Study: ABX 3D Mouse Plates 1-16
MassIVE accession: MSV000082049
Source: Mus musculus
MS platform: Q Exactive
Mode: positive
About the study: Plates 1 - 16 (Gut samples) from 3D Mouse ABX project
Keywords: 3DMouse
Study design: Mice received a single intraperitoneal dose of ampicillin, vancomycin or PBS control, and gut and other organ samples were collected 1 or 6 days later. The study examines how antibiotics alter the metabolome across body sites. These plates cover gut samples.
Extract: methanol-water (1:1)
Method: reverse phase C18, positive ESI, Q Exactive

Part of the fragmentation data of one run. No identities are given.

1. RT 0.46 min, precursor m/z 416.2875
mass=70.0656;height=40
mass=72.0812;height=43
mass=84.0811;height=39
mass=86.0967;height=100
mass=110.0715;height=18
mass=116.0709;height=11
mass=129.1025;height=79
mass=130.0867;height=33
mass=143.1184;height=20
mass=147.1132;height=64
mass=171.1134;height=10
mass=175.1196;height=13
mass=260.1969;height=19
mass=416.2912;height=59

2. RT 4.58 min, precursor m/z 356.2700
mass=81.0702;height=30
mass=95.0857;height=29
mass=105.0700;height=28
mass=107.0857;height=26
mass=119.0858;height=25
mass=133.1014;height=32
mass=145.1015;height=33
mass=147.1172;height=37
mass=159.1172;height=63
mass=161.1328;height=38
mass=173.1329;height=34
mass=199.1488;height=23
mass=337.2530;height=31
mass=356.2674;height=100

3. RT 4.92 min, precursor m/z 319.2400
mass=81.0701;height=2
mass=95.0857;height=2
mass=109.1013;height=2
mass=159.1173;height=4
mass=165.0914;height=4
mass=169.1014;height=2
mass=195.1178;height=2
mass=209.1330;height=57
mass=210.1367;height=4
mass=223.1487;height=9
mass=237.1643;height=3
mass=249.1643;height=3
mass=263.1804;height=3
mass=319.2425;height=100

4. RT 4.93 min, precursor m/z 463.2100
mass=373.1474;height=2
mass=389.1577;height=7
mass=393.1537;height=4
mass=405.1533;height=7
mass=407.1680;height=27
mass=408.1792;height=5
mass=409.1835;height=100
mass=410.1859;height=11
mass=425.1779;height=6
mass=427.1938;height=60
mass=428.2007;height=7
mass=445.2049;height=31
mass=446.2094;height=4
mass=463.2151;height=14

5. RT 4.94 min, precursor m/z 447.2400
mass=176.9855;height=3
mass=185.0097;height=2
mass=229.1080;height=2
mass=390.1673;height=2
mass=391.1578;height=7
mass=393.2100;height=12
mass=410.1839;height=7
mass=411.2222;height=35
mass=412.2251;height=2
mass=428.1909;height=2
mass=429.1886;height=2
mass=429.2340;height=30
mass=430.2333;height=2
mass=447.2438;height=100

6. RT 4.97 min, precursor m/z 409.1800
mass=87.1223;height=6
mass=202.0298;height=6
mass=285.9521;height=6
mass=318.9960;height=6
mass=389.1570;height=11
mass=407.1677;height=38
mass=409.1848;height=100

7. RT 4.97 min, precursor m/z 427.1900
mass=69.0593;height=5
mass=213.1642;height=8
mass=355.2650;height=52
mass=356.2674;height=12
mass=373.2755;height=9
mass=389.1588;height=9
mass=407.1674;height=34
mass=409.1841;height=100
mass=427.1933;height=51

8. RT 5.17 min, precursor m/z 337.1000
mass=74.0572;height=6
mass=105.0698;height=6
mass=209.1332;height=100
mass=223.1459;height=7
mass=227.1431;height=53
mass=319.2437;height=52

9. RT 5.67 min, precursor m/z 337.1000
mass=62.9828;height=2
mass=71.9220;height=3
mass=74.9789;height=2
mass=76.9752;height=2
mass=82.0656;height=3
mass=176.0391;height=3
mass=223.2211;height=3
mass=317.8267;height=3
mass=337.1049;height=100

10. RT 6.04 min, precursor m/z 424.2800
mass=83.0859;height=5
mass=84.0811;height=13
mass=120.0981;height=3
mass=135.0112;height=3
mass=155.0113;height=3
mass=165.8153;height=2
mass=252.2689;height=100
mass=253.2732;height=5
mass=270.2794;height=54
mass=350.2468;height=4
mass=406.2744;height=26
mass=424.2826;height=19

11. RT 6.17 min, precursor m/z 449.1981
mass=136.9313;height=15
mass=154.9420;height=50
mass=172.9527;height=90
mass=190.9630;height=26
mass=192.9572;height=3
mass=198.9686;height=1
mass=210.9685;height=51
mass=228.9791;height=52
mass=246.9890;height=10
mass=313.2074;height=5
mass=375.1606;height=3
mass=393.1705;height=9
mass=431.1883;height=10
mass=449.1985;height=100

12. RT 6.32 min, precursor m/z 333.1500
mass=55.9349;height=8
mass=74.9007;height=8
mass=84.9597;height=7
mass=113.8938;height=6
mass=129.0886;height=7
mass=164.9999;height=8
mass=194.1553;height=7
mass=203.0524;height=7
mass=281.0986;height=15
mass=283.1148;height=16
mass=285.1308;height=10
mass=329.1197;height=10
mass=331.1373;height=65
mass=333.1514;height=100

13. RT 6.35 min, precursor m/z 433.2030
mass=102.9259;height=2
mass=136.9314;height=15
mass=154.9419;height=41
mass=172.9527;height=86
mass=190.9632;height=29
mass=192.9587;height=7
mass=198.9689;height=4
mass=210.9687;height=13
mass=212.9842;height=6
mass=228.9784;height=9
mass=230.9938;height=1
mass=377.1767;height=1
mass=415.1928;height=12
mass=433.2036;height=100

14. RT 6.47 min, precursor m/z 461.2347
mass=84.9719;height=4
mass=136.9316;height=8
mass=154.9419;height=43
mass=167.0355;height=4
mass=172.9524;height=63
mass=176.9929;height=10
mass=190.9636;height=25
mass=210.9686;height=6
mass=236.2722;height=4
mass=333.7940;height=5
mass=417.2393;height=31
mass=418.2462;height=6
mass=443.2236;height=47
mass=461.2349;height=100

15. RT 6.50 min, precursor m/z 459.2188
mass=136.9314;height=14
mass=154.9419;height=41
mass=172.9528;height=96
mass=190.9635;height=26
mass=192.9583;height=4
mass=195.9694;height=3
mass=198.9690;height=2
mass=210.9681;height=14
mass=212.9843;height=4
mass=228.9789;height=8
mass=379.2513;height=2
mass=441.2088;height=37
mass=442.2149;height=2
mass=459.2192;height=100

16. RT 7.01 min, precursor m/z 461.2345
mass=136.9315;height=15
mass=154.9418;height=32
mass=172.9526;height=76
mass=190.9628;height=19
mass=210.9690;height=6
mass=443.2251;height=18
mass=461.2346;height=100

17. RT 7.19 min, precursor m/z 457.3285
mass=74.9482;height=7
mass=169.0273;height=9
mass=196.1467;height=7
mass=321.2769;height=15
mass=322.2798;height=7
mass=341.8051;height=8
mass=457.3297;height=100

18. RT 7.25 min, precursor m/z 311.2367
mass=67.0545;height=10
mass=69.0703;height=12
mass=81.0701;height=11
mass=83.0855;height=9
mass=95.0856;height=10
mass=121.1009;height=9
mass=159.0803;height=9
mass=199.1478;height=9
mass=209.1319;height=10
mass=213.1635;height=9
mass=223.1488;height=11
mass=227.1795;height=9
mass=293.2264;height=36
mass=311.2356;height=100

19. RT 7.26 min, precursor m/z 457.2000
mass=70.9576;height=8
mass=72.9372;height=8
mass=90.9478;height=10
mass=108.9585;height=9
mass=149.0050;height=11
mass=164.9997;height=28
mass=165.9722;height=12
mass=175.0197;height=7
mass=178.9796;height=10
mass=213.0211;height=11
mass=243.0702;height=9
mass=321.2771;height=53
mass=367.9981;height=8
mass=383.1669;height=100

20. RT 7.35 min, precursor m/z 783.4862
mass=170.0298;height=2
mass=306.1352;height=2
mass=319.1946;height=99
mass=320.1993;height=9
mass=337.2055;height=100
mass=338.2079;height=5
mass=393.2323;height=40
mass=394.2342;height=3
mass=429.2091;height=8

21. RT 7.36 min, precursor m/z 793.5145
mass=86.0970;height=2
mass=213.8182;height=1
mass=319.1948;height=100
mass=320.1991;height=7
mass=337.2054;height=96
mass=338.2081;height=8
mass=360.2241;height=2
mass=363.2255;height=1
mass=393.2324;height=42
mass=394.2357;height=5
mass=439.2393;height=6

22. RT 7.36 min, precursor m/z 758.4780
mass=57.0706;height=5
mass=71.0859;height=5
mass=99.0858;height=4
mass=241.1662;height=4
mass=244.2900;height=4
mass=252.8472;height=4
mass=282.0724;height=4
mass=330.1653;height=15
mass=331.1720;height=100
mass=332.1751;height=17
mass=349.7640;height=4
mass=374.1907;height=6
mass=404.2035;height=30
mass=536.3640;height=4

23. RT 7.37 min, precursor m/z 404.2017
mass=67.0548;height=3
mass=81.0701;height=7
mass=95.0858;height=3
mass=105.0702;height=3
mass=107.0863;height=3
mass=131.0860;height=3
mass=133.1016;height=4
mass=173.1332;height=3
mass=269.2265;height=3
mass=293.2262;height=8
mass=311.2382;height=9
mass=328.1493;height=6
mass=331.1728;height=100
mass=332.1756;height=11

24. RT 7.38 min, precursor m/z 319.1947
mass=56.9653;height=14
mass=57.9785;height=2
mass=69.9636;height=3
mass=107.0851;height=3
mass=109.1015;height=5
mass=229.9816;height=3
mass=279.0244;height=3
mass=286.1238;height=3
mass=319.1951;height=100

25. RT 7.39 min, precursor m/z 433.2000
mass=50.9235;height=3
mass=54.0040;height=4
mass=95.0858;height=4
mass=113.0002;height=59
mass=134.9901;height=5
mass=165.0000;height=7
mass=169.0264;height=100
mass=307.1088;height=5
mass=309.1313;height=6
mass=357.1534;height=6
mass=359.1671;height=84
mass=360.1707;height=6

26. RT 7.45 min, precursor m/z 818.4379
mass=62.9822;height=10
mass=86.0966;height=9
mass=88.9976;height=28
mass=160.8849;height=7
mass=175.9243;height=7
mass=184.0731;height=12
mass=199.1402;height=7
mass=221.8501;height=8
mass=325.2125;height=100
mass=326.8446;height=8
mass=411.6893;height=8
mass=621.0979;height=10

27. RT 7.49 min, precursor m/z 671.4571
mass=56.9654;height=2
mass=61.9061;height=1
mass=143.8790;height=1
mass=226.0660;height=1
mass=317.1793;height=100
mass=318.1821;height=6
mass=319.1950;height=31
mass=335.1908;height=20
mass=337.2058;height=25
mass=393.2328;height=2
mass=492.4657;height=1
mass=573.4919;height=2
mass=591.5598;height=2
mass=639.4610;height=2

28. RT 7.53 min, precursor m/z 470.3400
mass=172.0495;height=1
mass=213.0891;height=3
mass=256.3113;height=1
mass=292.2249;height=1
mass=321.2768;height=55
mass=322.2810;height=4
mass=359.0493;height=1
mass=470.3373;height=100

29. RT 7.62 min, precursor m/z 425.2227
mass=55.9350;height=16
mass=72.9377;height=10
mass=73.9454;height=6
mass=90.9479;height=14
mass=113.9764;height=6
mass=129.9716;height=11
mass=133.9664;height=6
mass=146.9745;height=12
mass=151.9771;height=12
mass=184.9516;height=14
mass=185.9976;height=11
mass=186.9475;height=100
mass=329.1775;height=30
mass=347.1893;height=10

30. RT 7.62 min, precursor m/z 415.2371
mass=56.9654;height=2
mass=112.9912;height=1
mass=130.0510;height=1
mass=131.0019;height=5
mass=149.0125;height=5
mass=295.1939;height=20
mass=313.2050;height=100
mass=314.2079;height=7
mass=331.2161;height=46
mass=332.2207;height=3
mass=369.2328;height=9
mass=387.2420;height=1
mass=415.2400;height=8

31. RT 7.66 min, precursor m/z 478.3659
mass=98.9844;height=9
mass=146.9746;height=32
mass=155.0106;height=24
mass=164.9848;height=100
mass=166.9858;height=23
mass=189.0058;height=8
mass=221.0115;height=10
mass=313.2756;height=18
mass=329.1784;height=28
mass=330.1800;height=29
mass=347.1915;height=8
mass=403.2139;height=59
mass=404.2184;height=59
mass=405.2148;height=61

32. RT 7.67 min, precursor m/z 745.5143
mass=114.0383;height=5
mass=120.1320;height=5
mass=162.0376;height=4
mass=184.0738;height=10
mass=295.1958;height=21
mass=313.2045;height=100
mass=331.2162;height=34
mass=369.2332;height=22
mass=387.2434;height=7
mass=415.2383;height=42
mass=556.5326;height=7

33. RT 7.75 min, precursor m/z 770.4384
mass=62.9821;height=4
mass=86.0041;height=3
mass=88.9976;height=30
mass=184.9099;height=3
mass=301.2114;height=100
mass=302.2167;height=4
mass=313.2696;height=3
mass=383.2704;height=3
mass=404.1607;height=44
mass=406.7596;height=3
mass=422.1733;height=15
mass=622.9713;height=4
mass=631.2067;height=4
mass=770.4359;height=18

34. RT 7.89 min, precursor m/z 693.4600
mass=167.0371;height=8
mass=170.9957;height=9
mass=171.0316;height=10
mass=174.9903;height=18
mass=181.0529;height=9
mass=185.0116;height=17
mass=189.0061;height=52
mass=199.0265;height=12
mass=203.0216;height=25
mass=211.0266;height=8
mass=225.0426;height=22
mass=239.0579;height=14
mass=337.1675;height=100
mass=338.1719;height=8

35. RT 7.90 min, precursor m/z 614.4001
mass=55.9349;height=10
mass=90.9481;height=5
mass=151.9771;height=4
mass=165.9719;height=4
mass=255.0685;height=4
mass=264.0817;height=4
mass=275.0729;height=13
mass=277.0889;height=10
mass=278.0976;height=13
mass=291.1028;height=4
mass=295.0985;height=4
mass=332.1442;height=15
mass=334.1595;height=100
mass=335.1638;height=11

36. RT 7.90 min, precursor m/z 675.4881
mass=52.9396;height=2
mass=92.0228;height=2
mass=271.8416;height=3
mass=302.8232;height=3
mass=319.1952;height=97
mass=320.2003;height=5
mass=321.2103;height=37
mass=337.2058;height=100
mass=338.2105;height=5
mass=339.2215;height=73
mass=340.2240;height=5
mass=382.2485;height=3
mass=395.2466;height=11
mass=521.1732;height=3

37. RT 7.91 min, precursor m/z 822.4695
mass=62.9823;height=9
mass=75.9396;height=2
mass=88.9975;height=28
mass=174.0691;height=2
mass=183.9504;height=2
mass=206.1812;height=2
mass=325.2113;height=3
mass=327.2273;height=100
mass=328.2309;height=13
mass=430.1755;height=26
mass=448.1878;height=2
mass=454.1769;height=4
mass=587.8300;height=2
mass=822.4667;height=14

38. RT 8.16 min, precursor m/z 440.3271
mass=50.9280;height=2
mass=56.9525;height=2
mass=113.0002;height=6
mass=158.0339;height=20
mass=190.0275;height=2
mass=251.8151;height=2
mass=305.2802;height=8
mass=339.2175;height=4
mass=440.3268;height=100

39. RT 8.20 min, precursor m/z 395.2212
mass=116.9722;height=38
mass=116.9846;height=26
mass=131.0005;height=24
mass=145.0160;height=25
mass=158.9957;height=29
mass=173.0112;height=61
mass=174.9904;height=71
mass=177.0060;height=39
mass=187.0270;height=20
mass=189.0061;height=77
mass=203.0214;height=20
mass=313.1670;height=39
mass=331.1783;height=100
mass=349.1888;height=48

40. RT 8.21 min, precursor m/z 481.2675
mass=62.9822;height=40
mass=112.0896;height=7
mass=119.0080;height=7
mass=124.9382;height=16
mass=156.9644;height=27
mass=267.8189;height=8
mass=268.8300;height=7
mass=268.8604;height=7
mass=272.0710;height=6
mass=331.1779;height=7
mass=333.9641;height=6
mass=414.6930;height=8
mass=449.2419;height=80
mass=481.2661;height=100

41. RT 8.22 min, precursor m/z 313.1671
mass=116.9848;height=37
mass=131.0002;height=29
mass=143.0006;height=39
mass=145.0162;height=24
mass=157.0162;height=17
mass=158.9958;height=27
mass=170.9954;height=19
mass=173.0111;height=42
mass=174.9905;height=100
mass=177.0059;height=49
mass=185.0115;height=19
mass=187.0268;height=17
mass=189.0059;height=90
mass=308.9001;height=27

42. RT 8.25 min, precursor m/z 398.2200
mass=118.9678;height=44
mass=118.9798;height=35
mass=132.9957;height=30
mass=147.0119;height=28
mass=160.9912;height=42
mass=175.0062;height=78
mass=176.9857;height=100
mass=179.0011;height=46
mass=191.0013;height=96
mass=205.0170;height=28
mass=315.1627;height=35
mass=333.1740;height=96
mass=334.1768;height=48
mass=351.1850;height=50

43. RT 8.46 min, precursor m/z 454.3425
mass=57.0701;height=1
mass=94.0691;height=1
mass=95.9903;height=1
mass=172.0499;height=15
mass=213.0889;height=2
mass=258.2920;height=1
mass=305.2827;height=11
mass=309.0458;height=1
mass=356.8922;height=1
mass=374.8023;height=1
mass=452.6653;height=1
mass=454.3427;height=100

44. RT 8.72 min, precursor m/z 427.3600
mass=57.0704;height=4
mass=67.0547;height=3
mass=69.0703;height=18
mass=81.0702;height=5
mass=83.0859;height=5
mass=93.9061;height=3
mass=95.0860;height=4
mass=97.1020;height=3
mass=111.1164;height=3
mass=149.0970;height=5
mass=165.0913;height=100
mass=177.0917;height=4
mass=205.1235;height=11
mass=427.3546;height=5

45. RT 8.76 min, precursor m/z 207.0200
mass=84.9461;height=2
mass=113.9640;height=2
mass=115.9643;height=100
mass=116.9724;height=6
mass=124.0873;height=2
mass=133.9749;height=35
mass=142.9754;height=1
mass=148.0871;height=3
mass=156.9904;height=3
mass=165.1139;height=5
mass=165.9914;height=6
mass=166.0977;height=2
mass=184.0019;height=12

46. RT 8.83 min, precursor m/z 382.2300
mass=116.9846;height=16
mass=131.0004;height=16
mass=143.0002;height=27
mass=167.0366;height=16
mass=170.9951;height=15
mass=173.0109;height=55
mass=174.9901;height=100
mass=177.0061;height=40
mass=185.0111;height=27
mass=187.0264;height=17
mass=189.0059;height=97
mass=199.0264;height=25
mass=203.0216;height=34
mass=359.2091;height=30

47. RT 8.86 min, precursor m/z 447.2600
mass=118.9641;height=11
mass=130.9639;height=21
mass=131.0005;height=24
mass=148.9744;height=20
mass=165.0914;height=7
mass=166.9852;height=100
mass=184.0740;height=6
mass=191.0216;height=58
mass=203.0208;height=13
mass=205.0372;height=88
mass=217.0385;height=12
mass=218.0448;height=15
mass=219.0528;height=53
mass=447.2640;height=16

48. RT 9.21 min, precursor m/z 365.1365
mass=138.0551;height=10
mass=144.0664;height=15
mass=147.0692;height=8
mass=149.1340;height=9
mass=186.0768;height=9
mass=289.3104;height=9
mass=365.1362;height=100

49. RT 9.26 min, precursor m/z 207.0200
mass=102.9568;height=1
mass=113.9641;height=3
mass=115.9643;height=100
mass=116.9725;height=6
mass=124.0872;height=2
mass=131.9743;height=1
mass=133.9748;height=38
mass=148.0867;height=4
mass=156.9910;height=4
mass=165.1137;height=6
mass=165.9907;height=5
mass=166.0975;height=3
mass=184.0019;height=10

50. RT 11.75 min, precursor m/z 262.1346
mass=57.0704;height=9
mass=58.0658;height=25
mass=178.1595;height=10
mass=189.0915;height=4
mass=262.1355;height=100

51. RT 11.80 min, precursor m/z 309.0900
mass=90.9769;height=31
mass=121.9663;height=3
mass=138.9931;height=3
mass=144.9825;height=1
mass=186.9935;height=4
mass=204.0204;height=3
mass=210.0098;height=4
mass=227.0362;height=13
mass=228.0198;height=11
mass=229.0153;height=14
mass=251.0364;height=3
mass=268.0622;height=100
mass=269.0656;height=5
mass=309.0891;height=11
